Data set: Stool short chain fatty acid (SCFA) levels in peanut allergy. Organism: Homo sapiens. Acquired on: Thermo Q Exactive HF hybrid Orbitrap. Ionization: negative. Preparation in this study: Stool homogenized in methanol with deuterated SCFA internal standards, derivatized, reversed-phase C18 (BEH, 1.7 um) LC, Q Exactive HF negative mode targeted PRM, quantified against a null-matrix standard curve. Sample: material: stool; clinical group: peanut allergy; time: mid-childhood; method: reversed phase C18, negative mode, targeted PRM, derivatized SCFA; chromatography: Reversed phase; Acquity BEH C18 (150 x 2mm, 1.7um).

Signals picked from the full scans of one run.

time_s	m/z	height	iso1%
263	353.857	1.3e4	-
263	236.002	1.3e4	-
263	191.867	9.4e3	-
263	379.840	7.2e3	-
263	429.860	7.1e3	-
263	255.918	6.5e3	-
263	237.925	1.8e4	-
263	418.846	9.3e3	-
263	197.043	6.9e3	-
263	188.951	6.6e3	-
263	322.116	6.6e3	-
264	235.861	3.7e4	-
264	232.915	2.6e4	-
264	174.828	1.1e4	-
264	191.019	9.0e3	-
264	214.859	7.6e3	-
264	288.937	6.2e3	-
264	198.922	9.4e3	-
264	261.920	9.1e3	-
264	209.929	8.7e3	-
264	285.171	1.6e4	-
264	369.906	9.7e3	-
264	175.941	8.9e3	-
264	207.066	8.2e3	-
264	171.027	8.0e3	-
264	375.844	7.4e3	-
264	324.882	7.2e3	-
264	277.937	7.0e3	-
265	218.982	1.2e4	-
265	273.017	9.6e3	-
265	355.894	9.0e3	-
265	205.787	6.8e3	-
265	207.783	6.6e3	-
265	213.873	3.5e4	-
265	211.830	2.6e4	-
265	161.925	9.4e3	-
265	255.026	8.7e3	-
265	166.894	7.4e3	-
265	160.935	3.7e4	-
265	208.837	2.1e4	-
